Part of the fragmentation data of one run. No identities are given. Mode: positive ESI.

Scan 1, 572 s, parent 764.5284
strong (>30%): 764.533
medium (5-30%): 761.502 737.506 679.462 621.422 505.338 496.334 467.313 447.296 438.290 409.271 389.253 175.137 117.095

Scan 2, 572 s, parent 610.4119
strong (>30%): 610.411
medium (5-30%): 563.381 505.342 447.294 389.253 175.137 117.095
weak (<5%): 507.320 497.832 448.300 439.281 410.262 157.128 115.079

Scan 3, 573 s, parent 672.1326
strong (>30%): 669.441 669.112 668.778 668.439 621.415 563.375 505.335 447.289 389.252 233.178 175.136 157.126 133.091 117.095

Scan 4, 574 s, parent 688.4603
strong (>30%): 688.461
medium (5-30%): 685.461 683.423 679.463 621.422 563.379 505.337 447.295 389.256 175.138 157.127 133.090 117.095 99.085

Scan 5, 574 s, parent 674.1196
strong (>30%): 674.120
medium (5-30%): 639.395 621.418 563.375 505.336 448.300 447.294 389.253 349.187 313.202 175.137 133.090 117.096 87.048

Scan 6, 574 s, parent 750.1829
strong (>30%): 747.495 747.160 746.825 746.487 175.137 157.127 133.090 117.095
medium (5-30%): 747.825 505.335 233.178 115.079 99.085 89.065

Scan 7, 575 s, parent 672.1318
strong (>30%): 669.438 669.107 668.771 668.442 621.417 563.375 505.333 447.291 389.252 175.136 117.095
medium (5-30%): 669.933 639.393 233.180

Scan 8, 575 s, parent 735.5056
strong (>30%): 732.819 732.485 732.151 731.811 175.136 133.089 117.095 99.085
medium (5-30%): 733.146 233.176 177.117 157.127 115.079 87.049

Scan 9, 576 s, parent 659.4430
strong (>30%): 659.442
medium (5-30%): 653.407 621.421 595.366 563.378 505.335 454.285 447.297 425.264 389.256 233.177 175.137 133.090 117.095

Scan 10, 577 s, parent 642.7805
strong (>30%): 640.914 640.413 639.754 639.668 639.422 621.417 563.374 505.335 447.295 389.252 175.136 157.126 117.094 115.079

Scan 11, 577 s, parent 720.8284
strong (>30%): 718.482 718.145 717.809 717.472 447.291 233.176 175.136 157.126 133.089 117.095 87.048
medium (5-30%): 717.137 115.079 99.084

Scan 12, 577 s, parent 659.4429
strong (>30%): 659.440
medium (5-30%): 653.408 621.419 563.378 512.325 505.335 483.303 447.295 425.266 389.253 233.178 175.136 157.125 117.095

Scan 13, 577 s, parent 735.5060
strong (>30%): 732.818 732.484 732.147 731.815 175.136 117.095
medium (5-30%): 621.413 563.375 447.291 233.177 157.126 133.089 115.079 99.084

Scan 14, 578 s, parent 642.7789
strong (>30%): 640.087 639.754 639.421 621.413 609.387 563.378 505.334 447.293 389.251 377.219 175.136 157.126 117.095 115.079

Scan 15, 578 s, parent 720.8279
strong (>30%): 718.473 718.140 717.806 717.472 717.135 563.371 505.333 447.291 175.136 157.126 133.090 117.095 99.084
medium (5-30%): 233.179

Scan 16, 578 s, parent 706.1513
strong (>30%): 703.466 703.131 702.796 175.136 133.089 117.094
medium (5-30%): 703.791 695.456 447.291 157.125 115.080 99.085 89.063 87.047

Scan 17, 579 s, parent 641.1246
strong (>30%): 639.421 639.085 638.750 447.294 389.253 117.094
medium (5-30%): 639.167 638.914 621.416 563.380 505.334 432.272 377.216 175.136

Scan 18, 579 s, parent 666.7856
strong (>30%): 664.681 664.431 663.768 663.440 663.197 644.764 644.432 644.097 621.416 505.336 447.291 389.254 175.135 117.095

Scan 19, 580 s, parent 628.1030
strong (>30%): 625.078 624.750 623.401 621.416 565.358 563.376 507.311 505.335 449.275 447.296 391.233 389.252 175.136 117.094

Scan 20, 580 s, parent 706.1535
strong (>30%): 703.800 703.464 703.133 702.795 702.458 563.372 447.294 233.178 175.136 157.126 133.089 117.095 87.048
medium (5-30%): 115.079

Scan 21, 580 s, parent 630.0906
strong (>30%): 630.091
medium (5-30%): 628.410 628.161 627.907 623.397 621.418 563.375 505.333 447.295 439.281 389.251 313.200 175.137 117.095

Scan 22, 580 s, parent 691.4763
strong (>30%): 689.123 688.791 688.457 688.122 175.135 117.095
medium (5-30%): 691.473 689.444 447.291 157.126 133.089 115.079 99.085 87.049

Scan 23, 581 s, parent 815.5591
strong (>30%): 815.560
medium (5-30%): 813.892 813.561 813.225 812.891 737.500 679.460 621.418 563.376 505.336 447.293 389.251 175.136 117.095

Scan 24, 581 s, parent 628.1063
strong (>30%): 625.420 625.080 624.743 624.412 623.398 621.423 563.376 507.314 505.337 449.276 447.294 389.253 175.137 117.094

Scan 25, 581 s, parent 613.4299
strong (>30%): 611.388 610.405 610.078 579.373 563.376 521.328 505.335 447.295 446.290 405.247 389.253 313.201 175.135 117.095

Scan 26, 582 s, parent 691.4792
strong (>30%): 688.792 688.460 688.121 505.333 447.293 175.137 117.095 99.084
medium (5-30%): 691.469 689.123 679.457 563.376 389.249 133.089

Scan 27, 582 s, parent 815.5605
strong (>30%): 815.563
medium (5-30%): 813.896 813.563 813.227 812.893 737.501 679.462 621.420 563.378 505.335 447.293 389.254 175.137 117.095

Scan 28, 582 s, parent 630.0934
strong (>30%): 630.093
medium (5-30%): 628.412 628.159 627.912 623.400 621.420 563.377 505.332 449.273 447.294 439.282 389.253 175.136 117.095

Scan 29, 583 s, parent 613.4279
strong (>30%): 611.397 610.411 610.075 579.369 563.378 521.328 505.333 463.286 447.294 417.267 405.246 389.251 175.136 117.094

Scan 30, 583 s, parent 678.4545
strong (>30%): 678.455
medium (5-30%): 676.444 675.949 675.692 675.444 563.376 505.334 447.292 389.251 175.135 117.094
weak (<5%): 133.090 115.079 99.084

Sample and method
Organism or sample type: Mus musculus
Acquired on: impact
Study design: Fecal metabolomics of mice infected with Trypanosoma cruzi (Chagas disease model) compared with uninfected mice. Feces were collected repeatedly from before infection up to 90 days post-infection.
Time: day 7 post-infection
Treatment: Trypanosoma cruzi infection (CL+Luc)
Infection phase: post
Extract: 50% methanol
Latitude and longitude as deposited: 32.84 N, 117.26 W
Method: LC-MS C18 positive ESI, maXis Impact
Material: feces
Health: Chagas disease (infected)
